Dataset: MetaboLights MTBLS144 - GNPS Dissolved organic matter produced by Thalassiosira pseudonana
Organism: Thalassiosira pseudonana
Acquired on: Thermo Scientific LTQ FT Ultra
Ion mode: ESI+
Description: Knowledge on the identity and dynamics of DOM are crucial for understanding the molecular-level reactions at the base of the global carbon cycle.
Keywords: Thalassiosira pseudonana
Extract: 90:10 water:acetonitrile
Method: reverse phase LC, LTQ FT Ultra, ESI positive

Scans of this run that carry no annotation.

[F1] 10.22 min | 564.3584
strong (>30%): 177.0586 221.0046 265.0380 309.0916 352.9962 397.0522 441.0892 459.1549 503.1497
medium (5-30%): 175.0355 218.8390 222.9070 267.1515 283.1263 310.1289 311.1886 327.0774 371.1950 415.1768 485.0562 529.1300
weak (<5%): 239.2704

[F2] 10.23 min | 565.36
strong (>30%): 177.0402 221.0017 264.9786 309.0430 353.1041 397.0277 441.1991 459.1082 503.1479 529.0854
medium (5-30%): 175.0759 218.9607 223.1712 267.2533 283.1784 310.0294 327.1309 354.1738 371.1736 415.2160 460.2087 504.2257

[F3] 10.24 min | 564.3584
strong (>30%): 177.0606 221.0427 265.0527 309.0648 353.0051 371.1761 397.1248 415.0746 441.2278 459.1642 503.2112 529.0076
medium (5-30%): 175.1073 219.0916 223.0906 239.1710 267.0508 283.0769 327.0674 418.8273 485.0153 529.5802

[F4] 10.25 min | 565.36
strong (>30%): 177.0144 221.0240 265.0589 309.0483 353.0555 397.0453 441.0276 459.2050 503.1490 529.0497
medium (5-30%): 175.0491 219.0738 223.1880 266.0692 283.1833 327.0758 353.9884 371.1023 415.0710 460.2742 485.0681 504.3557

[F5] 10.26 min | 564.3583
strong (>30%): 177.0580 220.9798 265.0353 309.1245 352.9317 397.0517 415.2853 459.1765 503.1501
medium (5-30%): 175.0360 219.1443 223.1263 239.0994 267.1926 283.1600 327.1044 371.2505 418.8741 441.1180 485.0775 504.2514 529.1472

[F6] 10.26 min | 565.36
strong (>30%): 177.0873 221.0202 264.9708 309.0817 352.9910 397.0941 441.0636 459.1718 503.2062
medium (5-30%): 175.1782 178.1264 222.9854 283.0817 310.0515 327.1738 354.1241 371.2827 398.1274 415.2591 460.2480 504.2576 529.0213

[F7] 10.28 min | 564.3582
strong (>30%): 177.0269 221.0481 265.1814 308.9959 353.0782 441.0887 459.1997 503.1097 529.0420
medium (5-30%): 175.1579 178.1583 219.1389 283.0504 327.2781 370.9789 397.1059 415.1137 418.7816 460.0790 504.1956 517.6968 529.5488

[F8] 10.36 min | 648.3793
strong (>30%): 261.1599 287.1244 305.1197 331.2140 349.1080 375.1614 393.1032 437.1251 481.0413 525.1469 543.1559 587.1830 613.1372
medium (5-30%): 217.0631 239.1429 243.0788 309.2244 367.1499 419.1605 455.1920 463.0499 499.1755

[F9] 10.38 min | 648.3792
strong (>30%): 243.0353 287.1078 305.0926 331.0669 349.0612 375.1401 393.0753 437.0576 481.0567 525.0616 543.1987 587.1819 613.0684
medium (5-30%): 217.1882 239.1222 261.1223 327.2287 410.9848 419.3445 455.1860 499.1865 569.0725

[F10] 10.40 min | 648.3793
strong (>30%): 243.1247 287.1128 305.1060 331.1454 349.0798 393.0370 437.0915 481.1624 525.0656 543.1388 587.2084
medium (5-30%): 239.1409 261.2421 283.0662 327.2705 367.1224 375.0735 419.1658 455.2751 499.1192 569.0586 613.0987

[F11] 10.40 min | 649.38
strong (>30%): 243.1113 287.0491 305.0417 331.1535 349.0732 375.1570 393.1425 437.0562 481.1071 499.1951 525.0946 543.2033 587.1771 613.0562
medium (5-30%): 217.0565 239.0970 261.0151 411.1238 419.1448 544.1887 569.0551 588.2475

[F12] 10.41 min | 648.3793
strong (>30%): 287.1024 305.0663 331.2393 349.0753 393.1349 437.0172 481.1707 525.1161 543.1002 587.1978 613.0997
medium (5-30%): 199.1692 239.0874 243.0732 261.0507 283.0871 327.1914 375.1299 411.1216 419.1357 455.1626 499.0932

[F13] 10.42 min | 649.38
strong (>30%): 287.0792 305.0497 331.1174 349.1127 393.1048 437.0950 481.1321 499.1252 525.1228 543.2480 587.1400 613.1302
medium (5-30%): 239.0988 243.0617 261.1120 283.1103 375.1570 394.0958 419.3614 455.2543 544.3120 588.1410

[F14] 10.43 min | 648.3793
strong (>30%): 287.0727 305.1757 331.2159 349.0120 393.1117 437.3143 481.1623 525.1136 543.1412 587.1312 613.1385
medium (5-30%): 217.1106 221.0241 239.0911 243.2295 261.0759 283.1973 327.1296 375.1382 419.2154 455.0973 499.1981

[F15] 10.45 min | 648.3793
strong (>30%): 287.1044 305.0697 348.9979 375.1151 392.9669 437.0991 543.2647 587.2007 613.1993
medium (5-30%): 199.2008 217.1488 239.0214 261.0567 331.1544 419.2372 455.2925 481.0398 499.0844 525.0257 569.2753 601.8423 602.6614

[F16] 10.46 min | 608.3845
strong (>30%): 177.0211 221.0686 265.1693 309.0584 353.0395 371.1528 397.0447 440.9646 459.2403 485.0981 503.1176 547.1644 573.0222
medium (5-30%): 175.1459 218.9871 223.2064 267.0925 283.0669 327.1824 415.2184 528.8989 575.7726

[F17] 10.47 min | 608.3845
strong (>30%): 176.9998 221.0485 265.0077 309.0226 353.0764 397.0032 441.0568 503.1670 547.2043
medium (5-30%): 223.2315 267.1402 283.1708 311.2437 327.1602 355.1495 371.1831 415.1875 459.2351 484.7891 485.3296 529.1901 573.0529

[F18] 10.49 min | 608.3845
strong (>30%): 177.0325 221.0145 265.1398 309.0667 353.0967 397.0405 440.9852 503.1604 547.1801 573.0788
medium (5-30%): 175.0677 218.9686 223.1465 267.1300 283.1318 327.1725 371.1128 399.3188 415.1169 459.2336 485.0933 528.9935

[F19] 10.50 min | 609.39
strong (>30%): 177.0800 221.0503 265.0120 309.1033 353.0223 397.0102 441.0167 459.1958 485.0667 503.1619 547.1413 573.0894
medium (5-30%): 223.1910 267.1657 283.0777 327.2350 371.1887 415.2794 486.0123 504.1362 529.1789 548.2632

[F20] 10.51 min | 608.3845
strong (>30%): 177.0122 221.0875 265.0536 309.0143 353.1005 396.9898 415.1371 441.1382 485.0377 503.1747 547.1970 573.0950
medium (5-30%): 175.2057 219.0859 223.0409 267.0423 283.1460 311.1735 327.1941 371.0659 459.1541 529.1821

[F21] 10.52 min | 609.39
strong (>30%): 177.1083 221.0349 265.0253 309.0575 353.0718 397.0373 441.0542 459.1988 485.0166 503.1946 547.1729
medium (5-30%): 267.1276 283.1516 310.1589 327.1097 354.1255 371.2040 398.0491 415.3409 504.0304 548.1873 572.9275

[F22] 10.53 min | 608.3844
strong (>30%): 177.0554 221.1028 265.0151 309.1401 327.1006 352.9425 396.9905 441.0422 459.1585 485.0243 503.1949 547.2667 573.0784
medium (5-30%): 218.8827 223.0118 267.1565 283.2233 355.0459 371.1898 415.1594 529.0359 561.7374

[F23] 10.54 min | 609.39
strong (>30%): 177.1758 221.0377 264.9348 308.9979 352.9936 397.0083 459.1004 485.1784 503.1855 547.1736
medium (5-30%): 283.1058 327.0761 354.0650 371.3348 415.1305 441.0545 504.1913 529.0194 548.1186 562.6931 573.0062 574.0862

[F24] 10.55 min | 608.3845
strong (>30%): 177.0401 221.0080 265.2241 309.0096 353.1200 371.1242 397.0378 441.0529 459.1564 485.0214 503.1455 547.2971
medium (5-30%): 267.2194 283.1772 327.1411 415.3740 461.8287 514.6895 540.8601 561.7501 562.6776 573.2075

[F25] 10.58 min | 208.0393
strong (>30%): 127.0946 160.9848 166.8993
medium (5-30%): 133.0754 151.1561 165.9319 175.1584
weak (<5%): 100.8595 123.1316 126.0377 128.8319 145.1299 149.0304 153.0392 161.9378 163.1553 164.9305 173.1738 178.0443

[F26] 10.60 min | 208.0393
strong (>30%): 127.1109 161.0586 165.9844 166.8879
medium (5-30%): 131.0914 147.0479 151.0107 162.0409 163.1583 178.0371
weak (<5%): 64.0439 86.0300 105.9937 123.0597 144.1505 145.1073 168.2133 172.9778 178.9833 181.0769

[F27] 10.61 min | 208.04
strong (>30%): 127.0737 160.9820 165.9572 166.9216
medium (5-30%): 133.1323 151.0459
weak (<5%): 117.1170 123.1347 130.9780 146.9774 149.9923 152.1008 161.9975 162.9318 174.9477 176.1667 179.1963 180.0831

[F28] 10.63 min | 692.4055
strong (>30%): 287.0240 305.1112 331.1434 349.1255 375.3345 393.0649 437.1808 481.0771 525.0654 543.1984 569.0926 587.1695 631.2194
medium (5-30%): 243.0068 265.0904 283.1632 327.1045 419.2875 455.1783 499.2335 646.5968 657.1984

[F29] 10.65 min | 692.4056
strong (>30%): 243.0791 287.1557 305.0024 331.0453 349.0983 375.1172 393.0858 437.0635 481.1830 525.0330 569.1786 587.1960 631.1719 657.0747
medium (5-30%): 239.1222 261.0600 283.0474 327.1125 419.2235 455.1686 543.1931 613.0669

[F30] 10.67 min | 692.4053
strong (>30%): 287.1387 305.0854 349.2124 393.0693 437.0529 481.0724 525.0610 569.0947 587.1653 631.2051 657.0242
medium (5-30%): 239.0517 243.1216 260.9731 283.1729 327.1368 331.0667 375.0832 419.2168 455.0937 543.2222 612.9167

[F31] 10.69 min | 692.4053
strong (>30%): 243.1968 287.1023 305.1154 331.1358 349.0461 375.0864 393.1362 419.1760 437.0944 481.1238 525.1413 587.1766 613.1353 631.2852 657.0919
medium (5-30%): 216.9619 261.1809 283.0843 463.2995 499.2578 543.0938 569.0396

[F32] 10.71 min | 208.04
strong (>30%): 127.1327 160.9673 166.8255
medium (5-30%): 89.1250 132.9516 151.0567 162.1314 163.0639 165.9979
weak (<5%): 72.0138 131.1276 136.1781 136.9022 145.1869 148.0288 149.0601 151.9658 157.9492 168.0537 178.1635 178.9702 181.0508

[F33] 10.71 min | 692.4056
strong (>30%): 261.2045 287.1777 305.2355 331.0286 349.0912 375.1968 393.1837 437.0837 525.1332 587.1597 631.2116 644.6194
medium (5-30%): 216.9866 239.0815 243.1223 413.3160 419.0998 455.2436 481.3902 543.3668 568.8661 657.1574

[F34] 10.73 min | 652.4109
strong (>30%): 221.0816 265.0596 309.0629 353.1492 396.9934 441.0776 485.1404 547.1346 591.1844 617.2214
medium (5-30%): 223.1322 267.2379 327.1618 371.1439 415.0901 459.2781 460.1296 503.0809 529.1640 548.0851 573.1461 605.8857

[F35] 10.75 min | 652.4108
strong (>30%): 221.0614 264.9974 309.0415 353.0737 371.1240 396.9896 441.1190 459.1403 503.0598 529.1277 547.2060 591.0781
medium (5-30%): 219.1598 267.0288 306.8960 311.1809 327.0273 415.2940 485.0505 528.5967 572.9783 617.2597

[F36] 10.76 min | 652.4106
strong (>30%): 221.0627 265.0327 309.0296 353.0898 397.1168 440.9440 485.1823 503.1671 547.0921 591.1548 617.2126
medium (5-30%): 219.0455 263.0613 267.0551 327.0761 371.2656 415.2357 459.2706 506.7787 529.1896 573.2300 605.7805

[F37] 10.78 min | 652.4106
strong (>30%): 220.9429 265.0225 309.0769 353.0718 397.2740 440.8449 459.2024 503.1990 547.1814 591.2686
medium (5-30%): 267.2393 283.0843 327.1906 371.1881 415.1857 485.1730 506.6820 529.0117 573.0119 584.5874 606.6950 617.1864

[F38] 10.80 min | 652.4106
strong (>30%): 265.0579 506.7758 547.3310 591.2242
medium (5-30%): 220.7837 309.1591 327.2742 353.2349 371.3253 397.1375 441.1105 459.1841 460.4283 485.1860 503.2837 529.0012 573.1612 592.2197 604.7296 605.6784 606.5621 617.1345

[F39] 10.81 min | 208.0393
strong (>30%): 127.0712 160.9452 166.8708
medium (5-30%): 166.0197
weak (<5%): 89.0517 100.0415 126.0545 133.1345 145.1347 149.1276 159.8056 162.0283 162.9945 165.1159 172.0266 178.9858

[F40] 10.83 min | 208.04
strong (>30%): 127.1050 166.8455
medium (5-30%): 100.1371 145.0602 151.1902 160.9934 166.1234
weak (<5%): 90.0899 117.1522 121.1308 122.9345 131.0168 133.0974 147.0738 162.0684 163.0424 165.1776 172.9806 177.1654 178.1574 181.1643

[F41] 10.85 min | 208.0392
strong (>30%): 127.1290 160.9070 166.8303
medium (5-30%): 131.0033 162.0728 166.0331
weak (<5%): 100.0611 100.9218 102.0603 117.0846 148.0809 163.0569 177.7993

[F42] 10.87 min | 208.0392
strong (>30%): 127.1096 166.8776
medium (5-30%): 151.0447 160.9642 166.1484
weak (<5%): 125.9961 133.0484 137.1284 162.0486 163.0595 164.9463 167.8831 169.0527 175.0630 181.0010

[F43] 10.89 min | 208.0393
strong (>30%): 127.0974 166.8674
medium (5-30%): 160.9789 166.0053
weak (<5%): 73.0619 89.0662 131.1453 133.0379 151.1713 152.1592 163.0542 174.9989 178.8265 187.8062

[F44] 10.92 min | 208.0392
strong (>30%): 127.1290 166.8879
medium (5-30%): 100.0913 160.9300 166.0345
weak (<5%): 131.0696 133.1437 151.1249

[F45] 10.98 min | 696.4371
strong (>30%): 220.9188 265.0891 309.1096 353.0373 397.1161 415.2474 441.1162 459.2395 485.1296 573.0520 591.1533 635.1669 636.3116 650.6910 661.2277
medium (5-30%): 267.1571 371.3432 372.2560 503.2763 528.9440 548.7576 649.8135

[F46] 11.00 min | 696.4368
strong (>30%): 221.1196 265.1841 309.0446 353.0922 355.2370 371.1922 397.1239 415.2590 441.0592 459.1027 485.1583 547.1224 573.1840 591.3089 635.2193
medium (5-30%): 266.9749 327.1684 503.2502 610.6850 649.7694 650.8690 661.0603

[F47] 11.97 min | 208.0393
strong (>30%): 127.1283 160.9998 165.9940 166.8983
medium (5-30%): 88.9950 133.0606 145.0592 151.1521
weak (<5%): 72.0525 125.9633 128.9529 131.0818 142.9851 146.9461 149.0373 151.9930 161.9903 163.9939 165.2133 172.8846 174.9951 178.9256

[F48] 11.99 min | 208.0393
strong (>30%): 127.0834 160.9917 166.8566
medium (5-30%): 89.0668 132.9906 145.1450 151.0878 163.0542 165.0610 165.9465
weak (<5%): 98.1063 101.1251 131.1585 149.1876 159.0214 162.0813 164.1836 168.0115 170.9346 172.9663 179.1190 180.9510

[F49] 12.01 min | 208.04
strong (>30%): 161.0051 166.0928 166.8598
medium (5-30%): 133.1496 145.1297 150.9739 163.0983 165.1745
weak (<5%): 91.0745 100.9036 108.9908 131.0807 134.0014 147.1109 149.1147 162.1951 163.8731 175.2173 181.1248

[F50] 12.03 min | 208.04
strong (>30%): 127.1463 161.0409 166.0442 166.8570
medium (5-30%): 89.0962 133.0727 145.1338 151.0328 162.1279 162.8965 164.9369 173.0392 179.0480
weak (<5%): 126.1144 131.1526 136.8698 138.1680 139.1280 149.1823 175.9506 180.0397 201.9837

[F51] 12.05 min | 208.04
strong (>30%): 127.0965 161.0856 166.8741
medium (5-30%): 89.0840 131.0821 145.1653 150.9992 165.9738 167.9678
weak (<5%): 101.9715 129.1664 133.1684 149.0221 162.0090 165.1245 184.0748

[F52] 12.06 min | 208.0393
strong (>30%): 127.1321 160.9524 166.7917
medium (5-30%): 89.1026 133.1431 151.1189 162.0869 162.9604 166.0092 168.1305
weak (<5%): 100.0289 119.1114 130.9505 132.0234 145.0031 147.1115 149.9781 152.1513 153.0650 157.9932 175.2185 178.9350

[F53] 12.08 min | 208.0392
strong (>30%): 127.1449 160.9687 166.9073
medium (5-30%): 133.1314 149.0481 162.0457 166.1465
weak (<5%): 64.0802 73.0661 100.0870 107.0709 131.1492 136.0933 137.0896 152.1721 157.1188 163.0024 165.0775 174.8705 178.9539 179.9486 186.9094

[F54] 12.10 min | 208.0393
strong (>30%): 127.1651 161.0132 166.8398
medium (5-30%): 89.1140 133.0645 144.9947 148.9585 151.0713 163.0974 165.0235 165.9958
weak (<5%): 73.0815 100.0194 125.1019 131.1746 134.1494 147.1328 162.0533 163.9828 168.0722 169.2038 179.1244

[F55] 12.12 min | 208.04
strong (>30%): 127.1422 151.1317 161.0582 166.9602
medium (5-30%): 89.1058 133.0575 165.9554
weak (<5%): 83.0792 90.0293 95.0687 134.0574 146.0184 147.9474 152.1867 162.1399 163.0255 168.0111

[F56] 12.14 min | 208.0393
strong (>30%): 127.1476 161.0117 166.8612
medium (5-30%): 89.0594 133.0975 145.0425 151.0407 162.9996 165.8951
weak (<5%): 100.8605 121.9872 123.9531 125.9802 131.1092 148.0950 150.1683 152.1481 157.1476 159.9468 168.0899 179.0309 185.8618

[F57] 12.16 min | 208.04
strong (>30%): 127.1414 160.9960 166.0829 166.9156
medium (5-30%): 133.1589 145.1491 151.0894 152.1952
weak (<5%): 91.0066 100.1361 109.0705 134.1360 142.9823 147.1216 149.0491 152.9618 161.8455 165.1285 178.2167 179.1488

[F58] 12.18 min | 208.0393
strong (>30%): 127.1362 133.0989 151.0372 161.0050 165.9655 166.9004
medium (5-30%): 145.1761 162.8951 165.1628
weak (<5%): 99.9543 124.1160 125.0818 146.1329 161.9775 167.8333 176.0915 178.0679 178.8781 180.1076 180.9962

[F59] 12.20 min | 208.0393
strong (>30%): 89.0888 127.1099 133.1579 151.1528 161.0619 166.0277 166.9878
medium (5-30%): 145.0659 162.0844 163.1423 165.1165 167.9068
weak (<5%): 72.9942 91.1157 101.1168 102.0880 121.1349 124.0758 148.1163 175.1611 177.1951 180.1261

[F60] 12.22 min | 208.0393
strong (>30%): 127.0849 133.0947 151.0858 161.0049 166.8994
medium (5-30%): 145.1159 148.8720 163.0265 166.0054 167.7942
weak (<5%): 91.0814 135.0368 145.9944 148.0769 152.1591 152.9257 157.8983 161.8635 165.0949 175.8521 178.9897 185.0948

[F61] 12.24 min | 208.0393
strong (>30%): 127.1232 133.0218 151.0412 161.0222 166.8638
medium (5-30%): 145.0862 163.0723 166.0088
weak (<5%): 99.9219 101.0802 107.0653 116.9444 130.9873 134.0195 146.1444 149.0781 152.1496 162.0334 165.0797 168.1690 179.0228 181.1417

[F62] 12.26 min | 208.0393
strong (>30%): 89.0938 127.1412 133.0452 151.1291 161.0982 166.0317 166.8570
medium (5-30%): 145.0132 152.0270 164.1654
weak (<5%): 117.0719 122.0826 131.0770 148.0350 161.9492 163.0341 180.1249

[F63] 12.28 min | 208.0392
strong (>30%): 89.0525 127.1607 133.0909 151.0890 160.9656 165.9855
medium (5-30%): 145.1193 162.9793 165.0290
weak (<5%): 90.0666 101.0742 107.0493 117.1542 119.0494 133.9602 145.9248 154.1674 162.0208 163.9835 171.1580 178.9696 180.1784
